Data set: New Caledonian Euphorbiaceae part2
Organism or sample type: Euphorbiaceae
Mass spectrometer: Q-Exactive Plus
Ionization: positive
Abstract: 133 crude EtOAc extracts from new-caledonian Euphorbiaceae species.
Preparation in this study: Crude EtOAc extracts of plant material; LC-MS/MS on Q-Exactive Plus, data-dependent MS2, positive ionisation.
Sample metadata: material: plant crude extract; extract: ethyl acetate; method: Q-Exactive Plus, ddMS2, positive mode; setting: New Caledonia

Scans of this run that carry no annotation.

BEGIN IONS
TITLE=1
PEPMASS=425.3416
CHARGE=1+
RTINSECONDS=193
243.1744 33
215.1794 40
189.1641 29
175.1482 34
163.1482 39
161.1326 33
149.1326 42
147.1169 52
135.1170 38
133.1013 46
123.1171 38
121.1015 66
119.0858 61
109.1015 87
107.0859 53
105.0703 31
95.0860 100
81.0705 70
END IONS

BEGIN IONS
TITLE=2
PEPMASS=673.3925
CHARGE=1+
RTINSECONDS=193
673.3925 88
512.3427 17
511.3396 100
185.0422 51
END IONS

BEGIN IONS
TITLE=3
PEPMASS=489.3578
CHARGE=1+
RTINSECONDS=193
205.1588 70
203.1794 100
201.1638 21
189.1637 54
187.1483 57
177.1635 36
175.1481 36
173.1327 25
161.1320 20
159.1167 23
147.1169 31
145.1013 30
133.1013 22
121.1015 28
119.0857 24
107.0860 22
105.0702 20
95.0860 37
END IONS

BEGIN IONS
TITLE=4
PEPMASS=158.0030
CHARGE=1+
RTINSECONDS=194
153.9560 5
146.9613 8
135.9454 18
128.9508 37
125.0026 84
117.9596 6
117.9349 4
115.9643 10
114.9717 4
107.9507 6
106.9922 100
97.0080 26
90.9481 6
88.9689 5
78.9976 19
74.9381 4
72.9377 4
55.9351 30
END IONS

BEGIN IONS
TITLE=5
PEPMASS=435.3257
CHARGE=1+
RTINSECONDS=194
215.1792 29
213.1635 32
201.1638 100
199.1479 34
187.1481 64
175.1482 65
173.1325 45
159.1168 58
147.1169 36
145.1011 49
133.1013 62
121.1015 41
119.0857 43
109.1015 57
107.0858 59
105.0703 30
95.0859 53
93.0703 30
END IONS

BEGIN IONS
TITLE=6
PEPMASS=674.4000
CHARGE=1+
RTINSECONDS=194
674.3945 59
513.3465 2
512.3426 55
511.3398 100
186.0460 6
185.0420 66
END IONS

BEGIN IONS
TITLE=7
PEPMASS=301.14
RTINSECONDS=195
301.1421 14
286.0467 35
284.1359 7
283.1324 58
268.1091 24
266.1246 6
265.1219 46
255.1377 7
241.1221 14
241.0851 7
237.1271 18
218.0886 9
217.0857 100
216.0739 9
215.0700 83
213.0910 8
71.0496 5
62.0191 7
END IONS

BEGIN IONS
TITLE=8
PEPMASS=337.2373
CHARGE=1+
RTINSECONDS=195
337.2365 13
231.1741 9
213.1633 8
173.1323 17
163.1116 15
157.1012 12
151.1117 100
145.1011 31
137.0960 71
135.1168 9
133.1012 12
131.0856 9
121.1013 48
119.0856 18
109.1014 13
107.0857 10
95.0859 9
93.0702 29
END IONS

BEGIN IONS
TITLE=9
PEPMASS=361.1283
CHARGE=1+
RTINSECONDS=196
315.1223 53
269.1172 40
251.1072 42
241.1221 97
223.1116 44
201.0909 45
195.1170 38
185.0963 56
169.1011 47
161.0597 37
157.1011 69
137.0596 69
113.0235 100
109.0653 38
95.0495 40
95.0131 41
69.0341 98
67.0184 44
END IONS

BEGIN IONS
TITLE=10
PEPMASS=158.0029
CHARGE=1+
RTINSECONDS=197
153.9556 5
146.9611 8
135.9452 19
128.9507 37
125.0025 93
117.9595 7
117.9348 3
115.9642 11
114.9715 4
107.9506 6
106.9921 100
97.0079 28
90.9480 7
88.9688 5
78.9975 19
74.9380 5
72.9376 5
55.9351 30
END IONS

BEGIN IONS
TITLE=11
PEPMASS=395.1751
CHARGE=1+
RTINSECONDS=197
312.1199 5
311.1167 47
182.1537 15
99.1003 3
98.0967 100
96.0811 3
END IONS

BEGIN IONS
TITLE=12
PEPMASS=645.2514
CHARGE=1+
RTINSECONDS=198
645.2505 84
463.1585 4
182.0895 2
181.0856 100
167.0699 4
END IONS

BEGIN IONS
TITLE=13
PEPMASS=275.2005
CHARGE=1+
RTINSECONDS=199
275.1999 84
159.1166 25
147.1166 65
145.1010 32
133.1010 100
131.0854 24
121.1011 26
119.0856 71
109.1013 21
107.0858 35
105.0700 81
95.0858 32
93.0702 33
91.0544 42
81.0704 40
79.0547 26
69.0704 20
67.0548 32
END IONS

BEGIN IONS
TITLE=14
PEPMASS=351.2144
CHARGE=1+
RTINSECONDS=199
351.2143 100
347.3005 5
319.1873 7
315.1806 7
273.9279 7
263.9408 6
253.1272 7
245.9313 6
226.8208 5
181.0844 7
172.1273 5
170.0852 5
81.0702 10
79.0694 4
79.0215 8
69.0704 5
END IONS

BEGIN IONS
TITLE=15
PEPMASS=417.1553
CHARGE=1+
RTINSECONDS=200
417.1553 50
266.2661 3
233.0794 4
205.0864 4
191.0697 24
181.0495 60
173.0597 21
168.0739 4
167.0700 100
163.0746 3
154.8367 3
145.0643 3
131.0491 6
123.0439 3
113.0312 3
107.0490 3
98.0966 13
79.0217 3
END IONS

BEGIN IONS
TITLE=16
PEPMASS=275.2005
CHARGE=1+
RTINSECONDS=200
275.2002 53
147.1167 54
145.1013 25
134.1042 21
133.1012 100
131.0854 21
121.1013 23
119.0857 71
107.0858 38
105.0702 77
95.0859 33
93.0703 37
91.0546 40
81.0703 40
79.0547 27
69.0705 25
67.0548 27
55.0549 20
END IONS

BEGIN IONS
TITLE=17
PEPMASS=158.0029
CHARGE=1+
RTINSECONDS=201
153.9558 5
146.9613 8
135.9454 18
128.9508 37
125.0026 85
117.9597 7
117.9350 3
115.9643 11
114.9718 4
107.9507 6
106.9922 100
97.0080 26
90.9481 6
88.9689 4
78.9976 20
74.9381 4
72.9377 5
55.9351 27
END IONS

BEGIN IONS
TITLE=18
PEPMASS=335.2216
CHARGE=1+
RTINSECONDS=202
335.2198 51
317.2103 40
299.2002 66
281.1899 98
253.1937 57
197.1324 34
151.1120 51
151.0754 100
149.0966 35
143.0852 31
139.0388 57
137.0962 46
131.0857 37
123.0806 52
121.1012 35
119.0856 37
107.0856 33
105.0702 33
END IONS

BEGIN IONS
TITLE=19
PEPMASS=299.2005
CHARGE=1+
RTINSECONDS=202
299.2005 36
217.1222 39
215.1429 100
197.1324 55
175.1120 14
173.0961 18
161.0962 18
159.0801 22
157.1010 15
133.1014 16
123.0806 38
121.1016 12
119.0858 15
107.0858 56
105.0701 13
95.0858 47
93.0703 14
67.0549 18
END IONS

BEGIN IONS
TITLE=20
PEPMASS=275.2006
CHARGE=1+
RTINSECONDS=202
275.2004 85
163.1117 20
161.1325 21
159.1167 28
147.1166 54
145.1011 28
133.1012 100
131.0859 25
119.0856 67
109.1016 23
107.0858 35
105.0702 60
95.0859 40
93.0702 30
91.0546 32
81.0704 33
79.0547 24
67.0550 25
END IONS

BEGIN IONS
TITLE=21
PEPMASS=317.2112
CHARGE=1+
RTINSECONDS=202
317.2108 10
299.2003 14
218.1255 12
217.1221 47
216.1463 28
215.1429 100
197.1324 18
175.1121 7
173.0960 13
161.0959 11
159.0804 14
147.0803 8
145.0645 7
138.0993 7
137.0960 55
119.0857 8
107.0857 19
95.0859 14
END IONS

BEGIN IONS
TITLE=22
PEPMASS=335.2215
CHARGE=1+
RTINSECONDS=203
299.2003 14
179.1064 35
161.0961 17
152.1150 21
151.1116 100
151.0753 29
145.1013 12
143.0854 42
138.0993 12
137.0959 71
133.1010 17
131.0853 12
123.0806 12
121.1012 37
119.0856 26
107.0858 12
105.0701 15
93.0703 15
END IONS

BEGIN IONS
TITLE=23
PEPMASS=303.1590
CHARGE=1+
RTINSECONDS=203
303.1586 100
285.1479 8
267.1376 7
243.1377 7
217.0857 9
201.0908 10
191.0701 23
179.1064 19
177.0908 25
175.0752 6
159.0803 28
151.1116 30
151.0751 11
151.0388 88
137.0960 19
137.0596 6
109.1014 29
97.0651 13
END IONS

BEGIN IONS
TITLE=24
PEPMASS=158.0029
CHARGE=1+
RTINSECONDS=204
153.9558 4
146.9613 8
135.9453 17
128.9508 35
125.0026 80
117.9596 8
117.9349 4
115.9643 11
114.9717 4
107.9508 6
106.9922 100
97.0080 25
90.9481 6
88.9689 4
78.9975 19
74.9381 4
72.9377 4
55.9351 25
END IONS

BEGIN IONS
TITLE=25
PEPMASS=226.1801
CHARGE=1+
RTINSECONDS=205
226.1801 30
180.1747 100
163.1480 61
124.1123 20
121.1014 45
111.0809 18
107.0859 41
100.0761 21
97.1016 59
97.0651 19
95.0860 65
93.0703 36
83.0860 81
81.0704 72
69.0705 34
67.0549 24
57.0706 25
55.0549 28
END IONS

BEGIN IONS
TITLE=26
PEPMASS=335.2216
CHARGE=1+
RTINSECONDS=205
299.2007 24
281.1904 25
253.1944 23
217.1222 25
179.1065 32
151.1116 80
151.0754 100
147.1169 17
145.1012 19
143.0859 32
137.0959 39
133.1013 19
123.0805 19
121.1015 29
119.0857 23
107.0857 16
95.0859 17
93.0703 17
END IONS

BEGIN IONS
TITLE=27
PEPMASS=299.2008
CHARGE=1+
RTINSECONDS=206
299.1990 81
281.1902 100
253.1943 23
225.1268 33
213.1273 25
211.1118 62
199.1115 45
197.0963 97
187.1118 27
185.0961 40
183.1166 23
173.0964 41
161.0959 38
147.0804 42
133.1013 23
109.1013 26
95.0858 39
81.0703 22
END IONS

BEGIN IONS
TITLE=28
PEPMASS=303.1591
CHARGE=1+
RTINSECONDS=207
303.1586 100
285.1482 8
239.1425 7
217.0858 8
201.0908 9
191.0700 22
179.1064 22
177.0910 26
159.0803 29
151.1116 28
151.0754 9
151.0388 84
137.0960 17
109.1014 30
99.0807 6
97.0650 14
95.0859 7
63.9869 15
END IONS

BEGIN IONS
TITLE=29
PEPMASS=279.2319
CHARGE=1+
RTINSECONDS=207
279.2315 12
261.2210 14
149.0232 21
147.1166 13
137.1323 11
135.1167 27
123.1168 24
121.1013 31
119.0856 12
109.1014 53
107.0858 28
95.0859 100
93.0703 29
83.0860 16
81.0703 100
79.0547 16
69.0704 30
67.0548 67
END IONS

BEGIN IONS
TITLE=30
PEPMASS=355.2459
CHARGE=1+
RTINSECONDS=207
355.2443 100
338.2255 8
337.2229 40
320.2162 2
319.2120 11
308.9001 3
277.0868 2
247.1130 7
233.0968 3
229.1038 2
219.0806 2
201.0697 3
182.9824 2
137.0599 4
81.0704 2
END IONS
